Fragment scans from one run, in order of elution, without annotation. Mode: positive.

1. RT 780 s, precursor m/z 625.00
100.0758 / 36, 201.0467 / 62, 262.2530 / 100, 279.0936 / 63, 310.2538 / 22, 324.2687 / 23, 490.4339 / 65, 516.4769 / 75, 517.4811 / 24, 534.4884 / 37

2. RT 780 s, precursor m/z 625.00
100.0760 / 42, 201.0466 / 100, 262.2531 / 74, 279.0939 / 91, 304.2094 / 28, 324.2691 / 26, 490.4345 / 73, 509.4580 / 26, 516.4769 / 52, 534.4880 / 26

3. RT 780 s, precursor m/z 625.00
100.0761 / 50, 201.0469 / 100, 262.2533 / 46, 279.0939 / 94, 304.2087 / 38, 310.2537 / 33, 324.2680 / 30, 490.4345 / 68, 550.5201 / 47, 568.5309 / 40

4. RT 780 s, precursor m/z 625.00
100.0758 / 50, 201.0465 / 100, 250.1780 / 41, 279.0935 / 92, 304.2094 / 40, 310.2538 / 32, 324.2692 / 32, 490.4348 / 46, 550.5189 / 52, 568.5309 / 56

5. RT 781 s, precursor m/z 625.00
100.0766 / 49, 201.0469 / 98, 250.1782 / 59, 279.0939 / 100, 304.2088 / 28, 308.2381 / 34, 310.2518 / 30, 324.2688 / 29, 550.5190 / 54, 568.5300 / 50

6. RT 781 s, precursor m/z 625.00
100.0759 / 55, 201.0466 / 97, 250.1777 / 91, 279.0935 / 100, 308.2382 / 37, 310.2525 / 35, 322.2537 / 28, 324.2699 / 33, 550.5193 / 61, 568.5299 / 53

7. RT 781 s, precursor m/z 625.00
100.0761 / 52, 201.0463 / 98, 210.1865 / 27, 250.1779 / 100, 279.0941 / 100, 308.2374 / 38, 310.2536 / 37, 324.2693 / 27, 550.5201 / 45, 568.5294 / 40

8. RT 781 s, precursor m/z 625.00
100.0757 / 48, 201.0464 / 100, 250.1781 / 88, 279.0934 / 99, 308.2383 / 37, 310.2530 / 37, 324.2692 / 34, 550.5197 / 29, 568.5312 / 31, 580.4551 / 25

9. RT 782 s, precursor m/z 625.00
100.0760 / 51, 124.0875 / 28, 201.0473 / 100, 250.1780 / 69, 279.0935 / 89, 308.2378 / 36, 310.2529 / 38, 322.2530 / 25, 324.2679 / 33, 443.3350 / 25

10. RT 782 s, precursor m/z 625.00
100.0759 / 48, 201.0464 / 94, 250.1779 / 42, 279.0932 / 100, 308.2377 / 38, 310.2528 / 35, 320.2373 / 23, 322.2528 / 25, 324.2687 / 34, 580.4557 / 25

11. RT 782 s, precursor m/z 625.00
100.0756 / 53, 124.0874 / 28, 201.0465 / 100, 250.1787 / 30, 279.0937 / 94, 308.2371 / 41, 310.2526 / 42, 322.2526 / 32, 324.2679 / 35, 358.3479 / 28

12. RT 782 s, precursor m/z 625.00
100.0756 / 49, 124.0868 / 25, 201.0464 / 100, 279.0936 / 95, 308.2381 / 35, 310.2531 / 36, 324.2691 / 35, 358.3468 / 24, 443.3361 / 26, 580.4560 / 24

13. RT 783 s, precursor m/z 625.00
100.0757 / 52, 201.0465 / 100, 279.0942 / 96, 308.2382 / 36, 310.2529 / 45, 322.2533 / 29, 324.2684 / 38, 358.3466 / 30, 443.3338 / 29, 457.3488 / 29

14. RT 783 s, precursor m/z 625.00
100.0759 / 55, 124.0874 / 29, 201.0470 / 100, 279.0940 / 99, 308.2379 / 38, 310.2526 / 43, 322.2525 / 33, 324.2679 / 45, 358.3463 / 41, 601.4658 / 31

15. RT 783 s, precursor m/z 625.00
100.0761 / 55, 201.0464 / 100, 279.0935 / 98, 308.2373 / 28, 310.2536 / 37, 324.2686 / 39, 358.3461 / 34, 443.3316 / 27, 457.3508 / 27, 601.4641 / 49

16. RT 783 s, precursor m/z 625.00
100.0761 / 56, 201.0466 / 94, 279.0938 / 100, 310.2527 / 41, 322.2531 / 27, 324.2683 / 36, 358.3470 / 38, 443.3317 / 33, 557.4398 / 28, 601.4658 / 65

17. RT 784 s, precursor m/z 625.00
100.0757 / 52, 201.0467 / 100, 279.0936 / 93, 310.2532 / 35, 322.2537 / 30, 324.2681 / 31, 358.3472 / 37, 443.3302 / 35, 557.4401 / 46, 601.4647 / 86

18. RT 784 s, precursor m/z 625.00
100.0760 / 49, 201.0466 / 95, 279.0941 / 100, 310.2532 / 33, 324.2685 / 31, 358.3477 / 40, 443.3292 / 28, 557.4400 / 57, 601.4644 / 88, 602.4690 / 28

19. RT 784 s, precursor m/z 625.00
100.0757 / 40, 201.0466 / 94, 279.0938 / 85, 324.2697 / 30, 358.3476 / 35, 443.3273 / 31, 513.4125 / 32, 557.4394 / 79, 601.4645 / 100, 602.4686 / 29

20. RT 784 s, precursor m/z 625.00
100.0761 / 46, 201.0466 / 87, 279.0938 / 91, 324.2688 / 31, 358.3471 / 39, 443.3276 / 39, 513.4130 / 51, 557.4383 / 100, 601.4646 / 97, 602.4691 / 31

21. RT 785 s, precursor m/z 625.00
100.0761 / 45, 201.0462 / 88, 279.0934 / 92, 310.2533 / 27, 358.3466 / 35, 443.3284 / 29, 513.4126 / 67, 557.4381 / 100, 558.4417 / 30, 601.4643 / 74

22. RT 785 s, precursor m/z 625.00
100.0758 / 41, 201.0465 / 73, 279.0940 / 71, 358.3466 / 30, 457.3501 / 25, 469.3864 / 24, 513.4124 / 77, 557.4395 / 100, 558.4432 / 26, 601.4654 / 46

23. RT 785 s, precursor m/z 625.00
100.0758 / 36, 201.0466 / 81, 279.0939 / 73, 358.3465 / 31, 457.3503 / 27, 469.3860 / 36, 513.4133 / 100, 557.4390 / 95, 558.4430 / 24, 601.4648 / 28

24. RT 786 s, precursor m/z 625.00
100.0758 / 33, 201.0471 / 63, 279.0937 / 57, 310.2531 / 21, 358.3476 / 25, 457.3498 / 24, 469.3871 / 47, 513.4130 / 100, 514.4166 / 28, 557.4391 / 70

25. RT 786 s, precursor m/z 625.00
100.0763 / 32, 201.0469 / 66, 279.0945 / 64, 358.3470 / 21, 425.3602 / 23, 457.3507 / 23, 469.3878 / 62, 513.4140 / 100, 514.4173 / 26, 557.4399 / 46

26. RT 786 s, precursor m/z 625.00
100.0766 / 38, 201.0470 / 60, 279.0935 / 52, 425.3603 / 33, 429.3735 / 41, 457.3509 / 27, 469.3870 / 75, 513.4130 / 100, 514.4155 / 26, 557.4387 / 31

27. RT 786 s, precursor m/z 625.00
100.0759 / 42, 201.0464 / 81, 279.0941 / 87, 310.2543 / 41, 324.2700 / 28, 425.3606 / 51, 429.3733 / 74, 457.3494 / 29, 469.3868 / 91, 513.4133 / 100

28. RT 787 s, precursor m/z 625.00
100.0761 / 42, 201.0469 / 79, 279.0943 / 72, 310.2531 / 39, 338.3420 / 28, 425.3607 / 52, 429.3730 / 100, 457.3507 / 32, 469.3876 / 84, 513.4127 / 80

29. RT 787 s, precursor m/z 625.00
100.0760 / 38, 201.0468 / 69, 279.0941 / 65, 310.2526 / 40, 338.3419 / 27, 425.3600 / 43, 429.3728 / 100, 457.3502 / 27, 469.3864 / 54, 513.4130 / 43

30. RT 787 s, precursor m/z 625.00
100.0763 / 36, 201.0469 / 59, 279.0939 / 60, 310.2540 / 46, 338.3420 / 26, 425.3609 / 36, 429.3732 / 100, 430.3774 / 29, 469.3872 / 31, 513.4142 / 31

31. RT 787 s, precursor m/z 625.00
100.0761 / 36, 201.0468 / 66, 279.0942 / 73, 310.2533 / 50, 425.3599 / 27, 429.3728 / 100, 430.3771 / 30, 441.3002 / 27, 457.3504 / 29, 513.4136 / 25

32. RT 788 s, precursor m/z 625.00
100.0760 / 47, 201.0470 / 82, 279.0938 / 74, 310.2536 / 60, 324.2687 / 30, 429.3727 / 100, 430.3764 / 26, 441.2989 / 46, 457.3493 / 35, 513.4143 / 31

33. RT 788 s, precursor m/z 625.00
100.0762 / 53, 201.0467 / 100, 279.0936 / 95, 310.2533 / 73, 324.2686 / 31, 354.3734 / 52, 429.3735 / 86, 441.2980 / 66, 457.3498 / 40, 513.4134 / 32

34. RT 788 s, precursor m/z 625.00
100.0760 / 58, 201.0464 / 100, 279.0936 / 100, 310.2525 / 63, 324.2685 / 32, 354.3727 / 87, 429.3725 / 57, 441.2976 / 79, 457.3503 / 46, 513.4130 / 34

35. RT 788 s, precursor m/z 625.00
100.0762 / 46, 201.0468 / 83, 279.0941 / 78, 310.2534 / 47, 322.2534 / 25, 324.2695 / 31, 354.3734 / 100, 441.2981 / 82, 457.3502 / 41, 513.4130 / 27

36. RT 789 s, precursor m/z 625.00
100.0760 / 47, 201.0464 / 70, 279.0942 / 70, 308.2382 / 22, 310.2536 / 34, 324.2687 / 24, 354.3730 / 100, 441.2983 / 70, 457.3510 / 34, 513.4123 / 23

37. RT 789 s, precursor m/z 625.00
100.0762 / 45, 201.0465 / 66, 279.0940 / 72, 310.2536 / 30, 322.2528 / 21, 324.2702 / 24, 354.3738 / 100, 441.2981 / 79, 443.3343 / 22, 457.3506 / 33

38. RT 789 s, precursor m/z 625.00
100.0764 / 48, 201.0466 / 83, 279.0945 / 82, 310.2546 / 31, 322.2534 / 26, 324.2703 / 29, 354.3740 / 90, 441.2983 / 100, 443.3337 / 25, 457.3507 / 36

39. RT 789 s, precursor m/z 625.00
100.0761 / 50, 201.0464 / 81, 279.0939 / 85, 310.2537 / 24, 322.2537 / 25, 324.2689 / 26, 354.3736 / 59, 441.2981 / 100, 457.3511 / 36, 559.2894 / 23

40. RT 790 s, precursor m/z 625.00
100.0757 / 47, 201.0470 / 84, 279.0939 / 85, 310.2541 / 27, 322.2534 / 25, 324.2690 / 25, 354.3738 / 38, 441.2980 / 100, 443.3323 / 25, 457.3510 / 35

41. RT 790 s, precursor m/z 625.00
100.0757 / 46, 201.0464 / 80, 279.0932 / 85, 310.2536 / 27, 322.2527 / 26, 324.2681 / 26, 441.2978 / 100, 442.3017 / 23, 443.3336 / 24, 457.3499 / 39

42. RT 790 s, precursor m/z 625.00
100.0762 / 49, 201.0466 / 90, 279.0938 / 81, 310.2533 / 25, 322.2524 / 28, 324.2686 / 23, 441.2988 / 100, 443.3345 / 24, 457.3502 / 42, 559.2893 / 24

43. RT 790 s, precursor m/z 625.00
100.0762 / 47, 201.0469 / 85, 279.0936 / 92, 310.2543 / 34, 322.2538 / 30, 324.2689 / 28, 441.2979 / 100, 442.3018 / 24, 457.3497 / 43, 559.2889 / 25

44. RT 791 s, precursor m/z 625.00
100.0759 / 43, 201.0464 / 75, 279.0939 / 76, 310.2534 / 24, 322.2529 / 24, 324.2685 / 23, 441.2979 / 100, 442.3004 / 23, 457.3500 / 38, 559.2893 / 23

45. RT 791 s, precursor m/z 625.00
100.0758 / 48, 201.0468 / 77, 279.0942 / 82, 310.2535 / 27, 322.2532 / 29, 324.2696 / 25, 441.2983 / 100, 442.3029 / 25, 457.3507 / 42, 559.2896 / 22

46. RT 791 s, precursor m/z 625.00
100.0762 / 35, 201.0467 / 59, 279.0946 / 63, 310.2533 / 20, 322.2531 / 21, 324.2682 / 20, 441.2984 / 100, 442.3012 / 26, 457.3511 / 32, 559.2900 / 17

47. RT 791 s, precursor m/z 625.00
100.0760 / 34, 201.0467 / 62, 279.0937 / 58, 310.2529 / 19, 322.2531 / 19, 324.2694 / 20, 441.2983 / 100, 442.3026 / 23, 443.3339 / 19, 457.3512 / 29

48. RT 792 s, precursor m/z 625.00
100.0758 / 33, 149.0241 / 17, 201.0469 / 58, 279.0938 / 55, 310.2534 / 19, 322.2531 / 17, 324.2683 / 18, 441.2979 / 100, 442.3016 / 24, 457.3505 / 29

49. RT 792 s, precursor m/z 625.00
100.0760 / 31, 149.0238 / 17, 201.0467 / 43, 279.0942 / 48, 310.2541 / 15, 322.2533 / 17, 324.2691 / 18, 441.2985 / 100, 442.3019 / 25, 457.3510 / 25

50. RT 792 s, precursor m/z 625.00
100.0761 / 29, 149.0244 / 19, 201.0467 / 48, 279.0940 / 48, 299.2591 / 19, 310.2530 / 18, 387.2752 / 20, 441.2985 / 100, 442.3022 / 24, 457.3507 / 25

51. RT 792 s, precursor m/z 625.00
100.0758 / 29, 149.0238 / 20, 201.0467 / 58, 279.0934 / 54, 299.2581 / 31, 355.0714 / 26, 387.2744 / 26, 441.2979 / 100, 442.3013 / 25, 457.3508 / 23

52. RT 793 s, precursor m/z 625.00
100.0760 / 28, 201.0466 / 50, 279.0936 / 49, 299.2584 / 47, 355.0703 / 38, 371.1020 / 30, 387.2737 / 32, 441.2980 / 100, 457.3507 / 25, 523.4717 / 31

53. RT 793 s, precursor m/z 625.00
201.0469 / 53, 279.0931 / 49, 299.2587 / 64, 341.0185 / 36, 355.0701 / 57, 371.1021 / 50, 387.2748 / 41, 429.0887 / 38, 441.2979 / 100, 523.4732 / 43

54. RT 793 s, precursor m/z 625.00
201.0464 / 59, 279.0934 / 57, 299.2587 / 82, 341.0182 / 46, 355.0704 / 70, 371.1017 / 59, 387.2737 / 45, 429.0892 / 48, 441.2979 / 100, 523.4717 / 61

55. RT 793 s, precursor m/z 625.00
201.0469 / 51, 279.0931 / 59, 299.2583 / 98, 341.0183 / 48, 355.0702 / 80, 371.1012 / 67, 387.2744 / 46, 429.0890 / 55, 441.2977 / 100, 523.4716 / 85

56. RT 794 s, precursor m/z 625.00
201.0470 / 55, 279.0941 / 53, 299.2588 / 100, 341.0181 / 46, 355.0702 / 73, 371.1015 / 65, 387.2747 / 37, 429.0889 / 50, 441.2985 / 93, 523.4724 / 94

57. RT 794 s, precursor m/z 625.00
201.0468 / 55, 279.0936 / 52, 299.2585 / 100, 340.3572 / 81, 341.0180 / 40, 355.0702 / 67, 371.1009 / 54, 429.0886 / 45, 441.2981 / 94, 523.4720 / 97

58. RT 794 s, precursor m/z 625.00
201.0467 / 30, 279.0936 / 29, 299.2589 / 54, 340.3578 / 100, 341.3611 / 22, 355.0701 / 28, 371.1012 / 24, 441.2975 / 52, 523.4724 / 61, 524.4760 / 21

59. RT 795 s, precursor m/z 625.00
100.0760 / 10, 201.0467 / 18, 279.0940 / 19, 299.2585 / 27, 340.3577 / 100, 341.3607 / 23, 355.0699 / 12, 441.2979 / 29, 523.4724 / 33, 524.4753 / 10

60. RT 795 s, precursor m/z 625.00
149.0243 / 7, 201.0472 / 12, 279.0941 / 11, 284.2955 / 13, 299.2588 / 13, 340.3579 / 100, 341.3615 / 23, 366.3735 / 11, 441.2983 / 21, 523.4723 / 20

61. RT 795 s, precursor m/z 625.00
149.0236 / 5, 201.0469 / 7, 279.0937 / 7, 284.2954 / 22, 299.2581 / 8, 340.3576 / 100, 341.3614 / 23, 366.3733 / 19, 441.2983 / 17, 523.4722 / 13

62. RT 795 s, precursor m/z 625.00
201.0466 / 7, 279.0937 / 7, 284.2950 / 34, 285.2979 / 6, 340.3574 / 100, 341.3612 / 24, 366.3731 / 30, 367.3770 / 8, 441.2978 / 16, 523.4721 / 10

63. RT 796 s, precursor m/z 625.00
201.0466 / 6, 279.0942 / 7, 284.2951 / 56, 285.2987 / 11, 340.3575 / 100, 341.3613 / 23, 366.3731 / 50, 367.3766 / 13, 441.2976 / 19, 523.4726 / 7

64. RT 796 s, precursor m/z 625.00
149.0236 / 7, 201.0467 / 8, 279.0937 / 8, 284.2951 / 94, 285.2985 / 18, 340.3575 / 100, 341.3612 / 23, 366.3733 / 86, 367.3765 / 21, 441.2980 / 23

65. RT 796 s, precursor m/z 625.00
149.0236 / 7, 201.0468 / 7, 279.0939 / 7, 284.2950 / 100, 285.2989 / 20, 340.3575 / 64, 341.3610 / 15, 366.3730 / 92, 367.3768 / 23, 441.2978 / 23

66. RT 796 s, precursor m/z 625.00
201.0471 / 7, 279.0939 / 8, 284.2952 / 100, 285.2986 / 19, 340.3579 / 37, 341.3613 / 8, 366.3734 / 90, 367.3770 / 23, 441.2979 / 21, 504.4502 / 8

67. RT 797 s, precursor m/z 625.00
149.0237 / 8, 201.0470 / 8, 279.0940 / 9, 284.2953 / 100, 285.2986 / 19, 340.3576 / 23, 366.3734 / 95, 367.3772 / 23, 441.2975 / 24, 504.4503 / 11

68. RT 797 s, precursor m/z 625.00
149.0236 / 11, 201.0464 / 13, 279.0939 / 12, 284.2950 / 100, 285.2985 / 19, 340.3578 / 14, 366.3730 / 95, 367.3766 / 22, 441.2972 / 32, 504.4495 / 15

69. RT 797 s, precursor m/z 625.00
149.0235 / 18, 201.0471 / 19, 279.0941 / 19, 284.2949 / 100, 285.2981 / 19, 366.3733 / 99, 367.3763 / 23, 441.2978 / 54, 442.3009 / 14, 504.4497 / 21

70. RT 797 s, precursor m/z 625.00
100.0759 / 24, 149.0234 / 31, 201.0466 / 39, 279.0932 / 41, 284.2953 / 100, 366.3730 / 96, 367.3766 / 23, 441.2978 / 92, 504.4499 / 26, 523.4715 / 24

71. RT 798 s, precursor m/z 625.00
58.0289 / 23, 100.0761 / 63, 149.0242 / 40, 201.0473 / 47, 279.0948 / 51, 284.2959 / 53, 366.3749 / 69, 441.2996 / 100, 442.3029 / 24, 523.4753 / 25

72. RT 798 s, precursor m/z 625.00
100.0761 / 35, 149.0234 / 43, 201.0468 / 56, 279.0936 / 60, 284.2953 / 23, 366.3731 / 43, 441.2977 / 100, 442.3004 / 23, 501.3765 / 20, 523.4722 / 41

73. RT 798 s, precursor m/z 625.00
100.0760 / 41, 149.0238 / 44, 201.0467 / 55, 279.0941 / 58, 322.2535 / 21, 366.3737 / 41, 441.2978 / 100, 442.3020 / 24, 523.4719 / 43, 603.3145 / 23

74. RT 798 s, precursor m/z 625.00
100.0759 / 42, 149.0237 / 46, 201.0470 / 66, 279.0937 / 67, 366.3727 / 54, 441.2980 / 100, 442.3009 / 24, 501.3774 / 24, 523.4730 / 41, 603.3148 / 26

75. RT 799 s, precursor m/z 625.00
100.0759 / 50, 149.0239 / 55, 201.0469 / 92, 279.0937 / 88, 322.2546 / 26, 349.3471 / 27, 366.3739 / 61, 441.2983 / 100, 523.4730 / 35, 603.3152 / 29

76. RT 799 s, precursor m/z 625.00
100.0761 / 48, 149.0235 / 51, 201.0465 / 77, 279.0939 / 76, 349.3473 / 27, 366.3740 / 62, 441.2979 / 100, 523.4723 / 27, 603.3176 / 30, 621.4340 / 35

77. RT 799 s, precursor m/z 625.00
100.0757 / 46, 149.0233 / 52, 201.0467 / 74, 227.2014 / 29, 279.0938 / 81, 322.2535 / 27, 366.3736 / 46, 441.2984 / 100, 501.3785 / 27, 621.4344 / 44

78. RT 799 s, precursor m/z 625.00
100.0763 / 47, 149.0235 / 61, 201.0467 / 66, 227.2008 / 36, 279.0937 / 64, 366.3737 / 28, 441.2978 / 100, 501.3776 / 26, 603.3157 / 28, 621.4337 / 43

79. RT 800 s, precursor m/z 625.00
100.0759 / 46, 149.0237 / 64, 201.0472 / 81, 227.2010 / 42, 279.0944 / 73, 318.2249 / 32, 441.2975 / 100, 501.3779 / 26, 603.3167 / 25, 621.4342 / 45

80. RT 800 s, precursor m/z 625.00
100.0759 / 53, 149.0235 / 70, 201.0462 / 79, 227.2009 / 43, 279.0940 / 72, 318.2252 / 43, 322.2536 / 28, 441.2979 / 100, 603.3157 / 30, 621.4329 / 46

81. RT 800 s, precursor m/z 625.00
100.0762 / 49, 149.0237 / 62, 201.0471 / 77, 227.2011 / 43, 279.0939 / 75, 318.2256 / 50, 344.2958 / 38, 441.2989 / 100, 501.3775 / 26, 621.4325 / 48

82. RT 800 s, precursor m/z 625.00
100.0757 / 46, 149.0236 / 65, 201.0465 / 74, 227.2007 / 41, 279.0940 / 79, 318.2255 / 54, 344.2954 / 52, 441.2982 / 100, 501.3779 / 31, 621.4341 / 60

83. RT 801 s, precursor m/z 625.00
100.0760 / 45, 149.0235 / 63, 201.0467 / 86, 227.2003 / 46, 279.0938 / 84, 318.2248 / 41, 344.2954 / 53, 441.2976 / 100, 603.3154 / 32, 621.4331 / 70

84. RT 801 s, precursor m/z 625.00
100.0765 / 55, 149.0237 / 68, 201.0469 / 90, 227.2009 / 55, 279.0938 / 93, 327.2531 / 41, 344.2951 / 53, 441.2984 / 100, 493.3499 / 42, 621.4333 / 96

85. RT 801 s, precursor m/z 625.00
100.0760 / 40, 149.0235 / 52, 201.0466 / 70, 227.2006 / 54, 279.0939 / 72, 327.2537 / 49, 344.2958 / 37, 441.2979 / 85, 493.3493 / 48, 621.4339 / 100

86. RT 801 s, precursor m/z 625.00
149.0238 / 36, 201.0462 / 53, 227.2012 / 50, 279.0935 / 57, 327.2537 / 45, 441.2984 / 59, 493.3498 / 42, 501.3771 / 28, 621.4343 / 100, 622.4381 / 31

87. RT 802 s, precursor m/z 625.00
149.0232 / 27, 201.0467 / 49, 227.2010 / 50, 279.0939 / 53, 327.2537 / 52, 441.2981 / 52, 493.3507 / 48, 501.3772 / 28, 621.4337 / 100, 622.4373 / 33

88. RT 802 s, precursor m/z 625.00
149.0239 / 25, 201.0467 / 45, 227.2009 / 49, 279.0938 / 47, 327.2535 / 47, 441.2983 / 43, 493.3505 / 36, 501.3758 / 26, 621.4335 / 100, 622.4371 / 34

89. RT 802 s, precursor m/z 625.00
201.0468 / 34, 227.2005 / 39, 279.0936 / 36, 327.2531 / 37, 415.3050 / 24, 441.2986 / 34, 493.3501 / 26, 501.3768 / 23, 621.4341 / 100, 622.4380 / 33

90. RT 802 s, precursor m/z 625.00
100.0762 / 20, 201.0462 / 32, 227.2009 / 34, 279.0936 / 33, 327.2543 / 30, 415.3052 / 23, 441.2987 / 28, 501.3781 / 20, 621.4342 / 100, 622.4380 / 35

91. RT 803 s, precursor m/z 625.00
100.0759 / 19, 201.0466 / 34, 227.2015 / 35, 279.0938 / 31, 327.2534 / 22, 415.3051 / 22, 441.2979 / 26, 501.3771 / 17, 621.4339 / 100, 622.4380 / 33

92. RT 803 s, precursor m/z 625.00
100.0762 / 23, 149.0236 / 16, 201.0466 / 35, 227.2012 / 40, 279.0942 / 36, 327.2539 / 19, 415.3056 / 17, 441.2987 / 23, 621.4339 / 100, 622.4378 / 33

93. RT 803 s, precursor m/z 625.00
100.0759 / 26, 149.0236 / 16, 201.0469 / 42, 227.2011 / 51, 279.0940 / 45, 324.2704 / 15, 327.2542 / 15, 441.2990 / 20, 621.4340 / 100, 622.4374 / 34

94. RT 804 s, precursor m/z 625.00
100.0762 / 25, 149.0236 / 16, 201.0468 / 40, 227.2011 / 64, 279.0940 / 37, 322.2541 / 15, 327.2542 / 14, 441.2992 / 20, 621.4335 / 100, 622.4362 / 31

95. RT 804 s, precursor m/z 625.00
100.0761 / 26, 149.0238 / 15, 201.0467 / 42, 227.2008 / 67, 279.0938 / 40, 322.2540 / 15, 324.2692 / 15, 441.2988 / 15, 621.4337 / 100, 622.4375 / 35

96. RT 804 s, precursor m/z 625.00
100.0757 / 25, 149.0237 / 14, 201.0469 / 41, 227.2009 / 72, 279.0937 / 42, 322.2531 / 16, 327.2531 / 14, 441.2990 / 13, 621.4336 / 100, 622.4370 / 35

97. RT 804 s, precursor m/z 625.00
100.0758 / 22, 149.0239 / 12, 201.0473 / 35, 227.2011 / 63, 279.0933 / 33, 322.2529 / 12, 327.2541 / 16, 441.2982 / 12, 621.4341 / 100, 622.4380 / 36

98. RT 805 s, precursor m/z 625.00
100.0762 / 21, 149.0237 / 11, 201.0465 / 31, 227.2008 / 48, 279.0940 / 32, 324.2692 / 11, 327.2534 / 13, 441.2992 / 11, 621.4335 / 100, 622.4378 / 36

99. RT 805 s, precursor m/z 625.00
100.0762 / 18, 201.0464 / 26, 227.2009 / 35, 279.0936 / 30, 322.2530 / 9, 324.2692 / 10, 327.2548 / 15, 441.2997 / 8, 621.4339 / 100, 622.4382 / 34

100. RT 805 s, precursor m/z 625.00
100.0762 / 19, 149.0244 / 8, 201.0468 / 28, 227.2009 / 33, 279.0938 / 29, 322.2526 / 10, 324.2691 / 9, 327.2531 / 15, 621.4335 / 100, 622.4373 / 33

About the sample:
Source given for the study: cover crops
Study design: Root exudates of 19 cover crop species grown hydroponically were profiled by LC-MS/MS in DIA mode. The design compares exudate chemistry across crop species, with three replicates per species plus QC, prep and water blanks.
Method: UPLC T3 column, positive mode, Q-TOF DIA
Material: root exudate
Setting: hydroponic
Title: CoverCrop RootExudates LCMS/MS DIA
